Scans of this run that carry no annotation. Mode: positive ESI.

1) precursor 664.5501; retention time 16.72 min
62.9064;0.06,132.8296;0.07,184.0730;0.10,307.2648;0.33,321.2447;0.30,501.3935;0.15,
583.4713;0.15,591.8652;0.13,601.4764;0.62,619.4963;0.13,646.5389;0.11,664.5537;1.00

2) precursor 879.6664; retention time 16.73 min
184.0734;0.11,392.1707;0.08,448.2334;0.37,504.2958;0.15,560.3580;0.15,578.3694;0.20,
616.4193;0.04,620.3798;0.06,690.4951;1.00,732.5071;0.07,746.5567;0.08,802.6201;0.50,
862.6415;0.10,879.6719;0.85

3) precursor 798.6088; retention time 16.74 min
184.0737;0.17,185.0768;0.02,325.0912;0.02,381.1555;0.04,437.2175;0.01,511.2894;0.03,
567.3502;0.03,623.4157;0.06,679.4761;0.04,686.5673;0.11,711.5399;0.01,753.5412;0.02,
780.5568;0.07,798.6124;1.00

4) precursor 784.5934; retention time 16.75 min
184.0737;0.09,264.0397;0.11,265.0435;0.01,353.1599;0.19,409.2253;0.02,465.2853;0.22,
521.3477;0.01,525.3058;0.09,595.4209;1.00,637.4309;0.10,651.4836;0.05,707.5422;0.03,
767.5680;0.19,784.5826;0.12

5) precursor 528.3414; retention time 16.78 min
71.0345;0.06,264.2694;0.01,430.3665;0.03,528.3430;1.00

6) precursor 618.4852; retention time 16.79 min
72.9823;0.01,502.4976;0.05,520.5094;0.35,600.4756;1.00,618.4884;0.13

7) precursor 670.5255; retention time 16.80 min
70.9921;0.68,184.0739;0.08,267.0875;0.05,281.1017;0.07,299.1133;0.20,355.0712;0.10,
411.2378;1.00,467.0667;0.06,495.3340;0.09,509.3482;0.06,523.3631;0.95,572.5200;0.10,
593.1581;0.11,653.4972;0.46

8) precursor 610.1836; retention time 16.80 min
61.0215;0.02,155.0385;0.03,184.0732;0.03,355.0686;0.10,480.3315;0.05,610.1840;1.00

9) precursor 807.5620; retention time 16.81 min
79.9939;0.06,184.0735;1.00,798.0520;0.07,798.5604;0.08

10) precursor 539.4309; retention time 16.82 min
71.0864;0.03,113.1331;0.04,167.0341;0.38,184.0746;0.03,185.0445;0.65,203.0554;0.12,
283.2387;0.03,297.1698;0.50,297.3410;0.03,315.1807;1.00,409.2943;0.21,427.3073;0.22,
522.1334;0.03,539.4335;0.41

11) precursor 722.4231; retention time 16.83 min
160.8836;0.02,184.0732;0.36,185.0778;0.02,228.2886;0.02,289.1088;0.02,321.9730;0.02,
419.3765;0.02,704.4218;0.04,722.4214;1.00

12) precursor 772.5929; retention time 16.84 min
184.0735;0.32,250.1159;0.08,341.1602;0.08,342.1649;0.08,451.4455;0.07,492.9540;0.07,
570.0531;0.07,583.4234;0.10,584.4249;1.00,616.9534;0.06,626.4257;0.09,696.5441;0.39,
723.8990;0.10

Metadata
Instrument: Q Exactive
Material: lipid standard mix
Run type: standard
Study: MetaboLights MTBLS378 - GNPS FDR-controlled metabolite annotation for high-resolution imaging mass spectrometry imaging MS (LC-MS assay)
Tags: GNPS Metabolomics MetaboLights
Repository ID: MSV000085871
